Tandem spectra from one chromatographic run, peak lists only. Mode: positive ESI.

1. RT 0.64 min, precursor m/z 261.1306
86.0953 66
144.9576 29
158.1247 77
174.9357 86
188.0001 130
188.9701 86
208.8646 60
218.9790 42
219.0170 57
220.9583 49
236.9490 64
237.0014 40
259.1119 66
261.1319 999

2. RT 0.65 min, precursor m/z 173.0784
84.9555 97
114.0912 112
120.0644 85
122.0207 88
144.9824 206
149.0287 61
149.9397 76
156.1367 91
173.0794 999

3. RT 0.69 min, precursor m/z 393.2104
89.0609 51
95.0837 46
96.9671 65
130.9771 44
131.0882 37
142.0063 38
149.0249 96
163.0180 44
173.0787 45
178.9778 47
189.0345 38
225.0136 49
276.0138 37
283.1038 44
328.0129 36
329.1698 51
330.1939 40
357.2218 42
370.8713 49
391.1119 79
391.2614 51
393.2067 999

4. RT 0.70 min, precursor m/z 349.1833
87.0447 55
133.0882 46
165.1006 60
169.9388 62
214.7479 78
214.9079 72
217.0361 37
217.1339 46
227.2066 125
229.0687 67
233.2130 48
236.0807 37
252.8212 49
256.2358 65
271.0041 53
284.0184 53
291.0203 35
305.9192 58
349.1802 999

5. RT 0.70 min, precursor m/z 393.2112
141.0861 34
149.0185 50
195.0856 28
199.0032 51
200.9768 30
206.0683 26
223.0721 30
227.9438 39
247.0051 33
287.1740 27
297.1185 43
298.8046 36
298.9296 46
311.1733 38
317.1032 41
325.1434 41
325.9435 30
327.1677 37
329.1809 48
347.1813 39
370.2020 28
393.2083 999

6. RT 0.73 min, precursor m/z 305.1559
147.0092 78
161.0378 71
167.1024 114
198.0688 78
199.0554 81
199.1656 91
206.9181 101
213.0788 88
226.8947 63
236.0694 91
257.0049 83
263.9113 257
264.1149 71
268.8318 38
278.0540 136
299.8878 86
303.1963 43
305.1543 999

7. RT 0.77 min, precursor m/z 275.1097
79.9944 218
116.0709 161
118.9782 170
123.1175 175
127.0736 175
151.0953 133
161.0460 151
227.9632 156
230.1557 194
234.9496 90
251.0392 161
252.0602 147
257.2491 142
273.1713 142
275.1105 999

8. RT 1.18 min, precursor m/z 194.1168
134.9776 95
135.0435 98
151.1012 98
152.9518 138
164.9797 52
170.9718 89
180.0601 153
194.1155 999

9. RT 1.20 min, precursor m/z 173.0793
84.9619 146
97.0640 133
104.0090 75
106.0285 110
108.9888 133
122.0220 128
131.9490 318
131.9756 150
141.0314 133
143.9921 115
146.9124 49
148.9566 119
148.9771 133
149.9344 66
150.0121 526
150.9450 115
163.9174 155
173.0819 999

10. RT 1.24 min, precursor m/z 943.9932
234.9169 111
349.7576 103
356.2409 149
376.8553 61
422.7760 115
487.6925 119
524.6926 119
558.8530 84
561.6991 176
605.2025 138
616.7412 130
671.1781 134
686.9970 80
717.9532 180
729.0211 122
736.2376 126
768.7869 122
790.6498 69
839.2537 126
883.9831 119
922.0048 69
943.9985 999

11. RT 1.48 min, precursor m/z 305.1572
79.0539 127
81.0700 113
191.9694 68
195.8694 62
215.0001 79
220.8907 92
227.8896 38
238.9412 123
244.8573 99
253.8816 110
255.8978 96
263.2016 89
263.8998 137
266.9065 82
275.1452 92
277.9080 110
281.9128 86
285.0136 110
302.9762 96
303.1478 68
305.1608 999

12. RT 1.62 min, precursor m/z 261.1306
102.0927 88
147.1092 85
150.9751 75
158.9942 41
170.0606 121
181.0011 83
188.0740 134
188.9524 62
189.0865 114
190.9972 62
212.0658 70
236.9529 52
259.1067 88
261.1275 999

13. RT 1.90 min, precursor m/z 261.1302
85.0904 60
86.0962 90
147.0558 84
154.9770 101
174.9716 84
203.9718 76
226.9166 90
235.1304 112
261.1283 999

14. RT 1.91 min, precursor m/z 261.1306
172.0971 158
189.0557 124
230.0409 120
233.0680 112
234.9690 207
236.9958 129
237.9744 158
243.2152 199
259.0344 70
259.1216 91
261.1287 999

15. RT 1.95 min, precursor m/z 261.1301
85.0672 85
86.0977 78
113.0567 104
153.1109 49
155.9777 143
203.0539 133
207.0461 114
207.9277 189
208.0546 114
261.1299 999

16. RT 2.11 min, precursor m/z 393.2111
148.9882 63
149.0217 82
155.0165 72
160.9375 66
191.0553 78
244.0667 84
247.1241 47
269.9137 55
272.0969 47
277.0950 98
291.0767 47
309.1519 65
327.0636 47
327.1489 55
330.1761 53
333.0454 63
333.1826 63
338.8342 49
347.1849 82
370.1284 78
377.1275 45
393.2121 999

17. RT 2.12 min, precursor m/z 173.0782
83.0495 448
84.9612 806
102.9704 320
108.9144 397
111.0868 435
112.0837 474
118.9181 333
122.0187 999
127.0364 282
127.0705 474
127.0946 474
131.1061 512
131.9256 435
132.1057 512
144.0031 435
144.9738 295
149.9384 461
149.9649 448
150.0182 973
154.0915 307
156.0280 627
168.0275 410

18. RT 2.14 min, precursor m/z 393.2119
106.9078 61
125.9728 66
134.1132 61
157.0665 50
171.0069 65
199.1629 54
227.2000 57
235.0798 61
243.0641 47
245.0422 54
291.0595 47
307.1403 47
325.1453 52
327.1802 75
328.1556 50
329.1790 86
333.1722 59
347.1876 253
358.0985 47
374.9056 66
391.1364 79
393.2102 999

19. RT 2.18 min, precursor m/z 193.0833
90.9020 78
90.9475 110
118.0631 73
135.0451 235
136.9521 136
141.9786 83
179.9709 70
181.9500 86
193.0806 999

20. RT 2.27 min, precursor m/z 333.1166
84.9595 56
95.0927 86
104.9638 60
110.9526 46
132.9986 56
171.0107 41
220.0019 50
220.1046 86
223.0845 33
227.1925 61
243.0212 46
259.0129 70
266.0360 43
275.1082 111
283.0538 35
283.1387 53
288.0543 63
309.0530 56
315.2342 35
317.2167 35
331.1645 33
333.1140 999

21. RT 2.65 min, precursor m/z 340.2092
80.0562 240
87.0430 117
89.0595 999
90.0631 39
102.0693 308
107.0691 34
111.0763 58
120.0792 71
124.0814 250
131.0756 44
133.0858 769
134.0925 56
155.1020 118
164.1066 66
175.0973 51
177.1111 208
178.1169 40
186.0801 30
195.1188 34
221.1367 39

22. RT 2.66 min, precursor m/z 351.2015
80.0578 56
89.0605 999
90.0642 112
107.0718 81
117.0928 42
124.0805 44
133.0857 641
134.0893 74
135.1051 62
144.0774 528
155.0981 50
166.0896 384
177.1135 346
177.9888 57
213.1153 47
217.1007 42
221.1369 151
231.2104 52
239.1514 77
262.8850 47
274.3027 50
349.1809 84

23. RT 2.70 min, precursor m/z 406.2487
80.0554 127
87.0454 66
89.0603 999
90.0658 41
102.0687 249
111.0753 59
124.0811 130
133.0860 618
144.0770 40
146.0954 43
155.0997 81
164.1047 33
177.1133 221
207.0569 32
221.1398 32
404.2020 31

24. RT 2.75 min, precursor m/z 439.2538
87.0455 150
89.0600 999
102.0671 46
103.0370 43
111.0731 53
133.0860 627
134.0887 48
143.9860 45
144.0777 138
146.0947 41
159.1020 44
161.0476 42
166.0882 149
177.1133 208
188.1031 161
190.1181 43
210.1157 56
221.1357 124
251.0777 42
283.1779 89
347.9954 43
437.2395 139

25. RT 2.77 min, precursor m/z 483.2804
87.0423 59
89.0600 999
90.0642 40
103.0413 32
133.0861 487
142.0903 41
144.0775 182
146.0952 43
155.0972 44
161.1321 49
166.0910 196
175.0954 92
177.1128 252
178.1143 36
188.1022 127
210.1157 42
221.1396 44
232.1266 48
349.1828 32
481.2621 169

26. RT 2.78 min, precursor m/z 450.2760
80.0558 133
87.0451 171
89.0596 769
102.0682 211
103.0700 59
111.0704 53
117.0956 61
124.0804 146
133.0857 999
149.0219 140
155.0704 57
155.0980 286
168.1147 95
177.1119 266
178.1092 65
193.0504 178
240.1204 46
271.1297 47
283.1643 49
447.7394 64
448.2247 64
448.3159 56

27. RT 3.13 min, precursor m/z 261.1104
84.0827 85
85.1060 108
87.0452 88
88.0744 121
95.0838 101
113.0592 101
158.0898 147
161.0203 114
172.1218 118
214.2157 232
224.1530 104
231.0804 114
231.1114 131
246.9992 39
254.9534 98
261.1143 999

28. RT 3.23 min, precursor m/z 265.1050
79.0549 57
99.0464 100
114.9537 95
143.9863 57
145.0525 81
152.9565 65
157.1223 63
179.0962 61
193.1361 148
195.0019 79
197.0527 69
200.1626 85
201.0107 102
245.9332 69
251.1298 95
263.1056 35
265.1039 999

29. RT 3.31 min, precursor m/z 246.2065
85.0992 36
113.0594 53
117.0899 45
123.1171 45
124.0869 38
128.9215 37
156.1723 134
157.1754 52
158.1020 38
184.1171 50
184.1707 999
185.1727 106
186.1549 33
218.2102 322
228.1797 40
246.2031 102

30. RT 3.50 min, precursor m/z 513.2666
80.0564 37
83.0483 34
111.0725 38
131.0693 52
132.0815 40
133.0852 36
135.0697 54
144.1435 35
157.1206 43
179.1427 34
217.0866 35
226.1550 40
270.7101 38
281.1134 42
311.1667 44
339.2117 41
452.1864 59
459.3521 54
510.2469 64
510.2749 48
511.2824 86
513.2700 999

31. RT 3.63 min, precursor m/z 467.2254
81.0687 121
91.1244 77
93.0656 77
105.0713 81
121.0663 51
137.0583 58
145.1024 74
147.1191 297
195.0301 75
227.1348 70
229.1591 115
233.0848 60
277.0045 65
337.2190 60
347.1874 75
391.1501 167
407.2041 231
408.2103 76
409.1600 160
409.2173 57
465.2100 62
467.2250 999

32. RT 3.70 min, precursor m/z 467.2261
95.0491 64
121.1022 66
123.0777 61
135.0802 61
146.0231 64
149.0995 71
150.1004 61
154.0814 75
163.1033 61
171.1075 75
189.1328 69
205.1653 61
207.1411 83
229.1574 133
245.1519 64
284.1373 64
289.1767 79
389.1866 85
407.2002 131
465.2168 101
465.2478 175
467.2278 999

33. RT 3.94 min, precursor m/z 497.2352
91.0544 45
93.0702 35
95.0850 50
107.0852 41
131.0865 35
175.1479 81
202.2180 90
230.2137 177
231.2152 49
377.1936 48
435.2354 143
437.2124 235
438.2194 54
495.2575 999
497.2350 812

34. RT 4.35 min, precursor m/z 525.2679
79.0559 29
81.0718 24
91.0530 21
105.0707 19
119.0843 51
121.0998 42
133.1028 36
147.1157 35
149.1310 20
203.1797 54
286.1898 19
343.2200 31
345.2033 33
346.2063 27
405.2271 78
411.1663 46
463.2678 109
465.2473 174
466.2525 58
467.2505 22
523.2893 483
525.2670 999

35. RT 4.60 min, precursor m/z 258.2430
102.0897 11
117.0902 13
145.1571 15
167.1427 14
173.0885 15
206.2521 12
212.2433 18
213.2396 22
219.0531 11
230.2467 236
231.2526 39
235.8689 9
240.2310 95
241.2066 8
258.2425 999

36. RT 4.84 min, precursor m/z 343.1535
105.0339 849
107.0841 35
149.1358 36
153.0486 39
154.1377 36
163.0749 999
164.0773 290
265.0313 39
296.2915 58

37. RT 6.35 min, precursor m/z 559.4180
89.0606 7
283.2638 15
319.1360 28
499.3552 17
500.3645 6
557.3651 196
559.4182 999

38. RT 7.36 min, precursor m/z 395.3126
81.0678 38
85.1098 44
87.0457 102
97.1035 38
105.0712 47
143.0562 51
182.0952 24
191.0837 38
201.1637 51
203.1258 34
210.1554 35
228.1925 53
271.2436 35
331.1370 26
333.3423 28
378.2876 27
382.3246 30
393.2790 77
395.3102 999

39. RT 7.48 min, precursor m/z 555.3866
89.0597 14
133.0843 10
147.1188 5
271.1142 9
312.2981 9
313.3005 6
509.3839 9
535.4550 6
555.3871 999

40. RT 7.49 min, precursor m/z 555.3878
312.3001 9
555.3877 999

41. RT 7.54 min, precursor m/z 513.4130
92.0591 8
98.9882 8
121.0983 8
123.1164 7
142.0263 29
153.1652 8
159.1143 8
187.1483 9
283.1749 8
283.2631 8
311.2951 11
451.3696 9
511.3611 238
513.4123 999

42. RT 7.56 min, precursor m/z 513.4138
511.3609 999
513.4128 587

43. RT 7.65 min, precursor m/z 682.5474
89.0600 38
311.2986 112
339.3256 999
340.3290 191
538.5192 94
539.5151 60
665.5222 64
679.4799 61
680.4921 32
682.5500 82

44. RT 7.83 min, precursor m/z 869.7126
98.9846 999
116.9950 79
267.1722 193
435.3603 264
436.3649 52

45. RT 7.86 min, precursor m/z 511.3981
93.0715 41
109.1035 26
116.9955 30
125.0985 51
128.1539 32
133.0831 24
142.0299 28
147.1183 42
149.9478 39
169.1026 34
176.9585 119
185.1181 23
216.0220 32
311.2976 39
364.2751 31
427.2737 23
475.4580 40
486.5708 27
505.4000 26
508.4034 22
509.3886 47
511.3974 999

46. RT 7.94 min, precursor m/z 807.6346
98.9846 39
109.1029 24
117.0887 19
121.1025 18
129.0538 27
133.0946 27
147.0674 20
227.1990 21
249.2285 21
283.2589 61
284.2718 30
309.2789 126
310.2788 24
369.3202 18
371.3361 21
373.3244 24
527.5380 21
747.4871 21
803.6361 20
804.6993 69
805.6954 52
807.6362 999

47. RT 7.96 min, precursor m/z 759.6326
117.0909 31
255.2313 96
283.2625 999
284.2663 193
285.2678 30
311.2931 139
757.5406 108

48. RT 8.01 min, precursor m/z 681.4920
81.0713 69
85.1042 90
99.0795 62
117.0891 74
135.1167 55
139.1104 53
175.1293 51
299.2557 80
311.2919 204
312.2863 65
316.0061 48
339.3272 60
397.2252 77
421.3175 61
479.2954 50
520.4968 54
537.4896 271
538.5043 229
539.5095 63
663.4998 49
679.4693 46
681.4920 999

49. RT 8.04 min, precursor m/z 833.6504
87.0456 32
98.9834 50
121.1024 22
129.0669 19
193.0505 24
213.0536 22
248.1594 20
309.2745 99
310.2858 62
312.2986 20
395.3350 28
397.3498 42
460.3204 20
595.4696 35
655.4905 43
715.5044 32
775.5209 39
776.5341 23
829.6928 34
830.6932 43
831.5876 22
833.6492 999

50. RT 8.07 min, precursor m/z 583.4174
98.9829 50
102.0605 57
112.0823 55
121.1007 48
127.1120 68
139.0712 48
145.1458 50
147.1318 58
198.1700 51
206.1311 50
232.0374 55
251.1784 48
283.2627 76
284.2570 54
300.2833 62
305.1680 64
311.2945 55
345.3527 50
438.2524 53
580.4401 97
581.4531 87
583.4196 999

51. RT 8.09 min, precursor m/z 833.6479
80.0588 17
98.9879 23
121.1031 21
131.0857 27
171.1404 32
227.1405 17
227.1530 17
283.2661 42
284.2731 17
309.2794 110
310.2831 47
311.2890 31
383.3264 22
397.3551 34
398.3559 20
595.4684 21
655.4932 32
715.5323 31
809.3965 18
831.6300 18
831.7007 26
833.6459 999

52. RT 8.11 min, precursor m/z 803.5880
101.0588 12
117.0912 12
145.1047 12
175.1246 12
185.1339 11
214.1461 15
233.1721 18
283.2645 85
284.2588 29
297.2841 11
309.2785 48
310.2773 14
311.2957 22
331.1807 18
367.3569 48
368.3645 64
369.3631 14
371.2482 11
371.3380 14
623.9355 11
801.5616 15
803.5887 999

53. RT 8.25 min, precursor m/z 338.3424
81.0685 478
83.0518 267
85.0997 380
88.0765 267
93.0710 521
95.0852 492
97.1007 506
100.0742 464
102.0947 253
109.1018 563
149.1337 492
195.1175 295
198.1777 605
212.2022 999
256.2497 394
261.3090 478
320.3347 394
336.1762 338
336.3484 253

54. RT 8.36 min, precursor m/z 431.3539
98.9844 999
116.9942 55
137.0953 30
149.0979 83
151.0757 53
163.0746 35
163.1128 111
165.0909 459
167.0716 99
173.1308 38
177.0908 74
189.0957 42
191.1022 54
193.0856 32
207.0998 31
233.1533 74
247.1693 40
429.3723 531
431.3530 228

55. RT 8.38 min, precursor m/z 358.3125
125.0985 20
135.1104 14
158.0711 16
185.9309 16
202.1196 18
226.1206 23
228.1823 17
242.1544 15
244.1677 17
255.2349 17
258.1865 16
273.2296 16
310.3112 18
312.2363 34
314.1739 18
326.2494 23
327.2819 26
328.2660 21
340.3559 16
342.2791 167
343.2829 67
358.3106 999

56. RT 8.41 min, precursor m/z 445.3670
79.0536 451
85.1016 518
95.0849 451
97.0632 365
105.0326 403
107.0858 605
109.1016 672
116.0785 423
125.1351 749
134.0901 355
139.0772 999
140.0782 557
149.0231 432
177.0716 807
179.1922 442
293.2473 480
307.3038 365
395.3661 547
429.3701 672
443.3027 375
443.3498 490
443.4574 615

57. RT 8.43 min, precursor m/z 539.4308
81.0703 122
111.1148 73
119.0842 121
133.1048 88
147.1164 170
155.1475 71
163.1471 69
168.0892 82
177.1690 111
263.2293 91
264.2719 79
284.2503 79
287.2060 90
300.3238 73
311.3029 142
331.1582 80
424.6505 84
430.3592 73
444.3780 124
483.3723 71
504.4551 71
539.4318 999

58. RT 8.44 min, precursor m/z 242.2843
95.0849 163
107.0868 103
242.2841 999

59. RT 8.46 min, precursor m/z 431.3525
85.1011 48
98.9845 999
116.9952 74
137.0599 32
151.0747 63
165.0905 126
167.0692 219
177.0887 38
189.0929 30
191.1079 36
221.1162 30
429.3727 192
431.3522 328

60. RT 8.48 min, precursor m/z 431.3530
98.9846 999
116.9949 92
139.0746 39
151.0734 67
165.0561 44
165.0902 158
167.0687 163
193.0871 38
205.1211 30
207.0958 31
221.1123 37
413.3444 34
429.3742 115
431.3519 231

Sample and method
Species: Homo sapiens
Instrument: maXis
This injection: extract: 90% ethanol-water; material: feces (swab extract)
Study: AMG Veg 500 09222016
